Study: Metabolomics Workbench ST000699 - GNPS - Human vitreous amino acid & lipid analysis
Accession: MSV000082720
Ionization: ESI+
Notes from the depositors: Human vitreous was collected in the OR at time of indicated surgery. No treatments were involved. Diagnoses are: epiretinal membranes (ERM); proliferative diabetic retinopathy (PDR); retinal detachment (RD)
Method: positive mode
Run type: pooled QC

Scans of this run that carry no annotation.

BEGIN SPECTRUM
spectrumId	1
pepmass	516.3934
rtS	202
(57.072 3)
(127.112 8)
(155.142 4)
(327.253 59)
(355.246 4)
(355.285 100)
END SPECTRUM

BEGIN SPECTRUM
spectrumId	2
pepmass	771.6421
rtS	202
(59.064 9)
(413.266 100)
(638.339 20)
(638.364 10)
(667.396 10)
(711.350 11)
(711.388 27)
(711.474 11)
(729.407 11)
(771.646 19)
END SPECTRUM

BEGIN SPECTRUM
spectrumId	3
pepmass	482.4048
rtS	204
(89.059 8)
(133.085 8)
(177.111 6)
(195.121 5)
(283.174 47)
(419.388 8)
(429.382 7)
(447.379 15)
(465.382 29)
(482.410 100)
END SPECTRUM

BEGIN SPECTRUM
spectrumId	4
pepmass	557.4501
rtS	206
(59.064 41)
(59.087 5)
(389.242 17)
(453.218 14)
(458.401 5)
(471.220 14)
(557.453 100)
END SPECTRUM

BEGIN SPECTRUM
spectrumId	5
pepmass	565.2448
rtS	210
(205.042 5)
(215.135 4)
(215.159 5)
(223.052 45)
(279.110 35)
(398.877 10)
(418.862 3)
(453.126 16)
(503.159 3)
(509.187 100)
END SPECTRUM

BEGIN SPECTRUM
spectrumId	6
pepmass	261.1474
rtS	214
(98.976 100)
(99.979 32)
(140.001 13)
(141.004 52)
(158.996 35)
(159.033 40)
(159.999 37)
(160.034 15)
(177.008 20)
(201.061 18)
END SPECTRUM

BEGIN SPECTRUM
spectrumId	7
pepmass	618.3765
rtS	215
(88.113 30)
(149.024 1)
(228.263 2)
(531.284 5)
(558.138 2)
(558.309 3)
(618.376 100)
END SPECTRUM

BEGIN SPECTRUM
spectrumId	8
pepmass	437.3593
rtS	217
(219.205 4)
(256.962 100)
(274.974 24)
(316.983 6)
(328.065 13)
(344.012 9)
(377.332 70)
(419.358 10)
END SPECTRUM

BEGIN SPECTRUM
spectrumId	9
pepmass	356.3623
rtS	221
(59.063 100)
(155.144 7)
(161.100 4)
(227.124 10)
(249.188 13)
(298.314 31)
(339.231 3)
(339.280 3)
(339.325 18)
(356.360 60)
END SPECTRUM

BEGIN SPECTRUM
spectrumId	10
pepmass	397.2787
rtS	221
(155.030 22)
(173.041 20)
(201.162 5)
(256.964 12)
(285.168 16)
(317.025 9)
(323.219 6)
(323.237 9)
(341.230 11)
(397.274 100)
END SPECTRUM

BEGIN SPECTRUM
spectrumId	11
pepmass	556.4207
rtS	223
(177.091 54)
(225.057 6)
(357.065 10)
(371.108 6)
(373.096 10)
(405.211 6)
(482.154 7)
(521.393 7)
(539.303 21)
(556.420 100)
END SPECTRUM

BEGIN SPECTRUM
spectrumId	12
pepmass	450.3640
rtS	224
(59.062 100)
(60.064 12)
(151.092 5)
(340.984 3)
(347.316 27)
(433.388 10)
(433.406 6)
END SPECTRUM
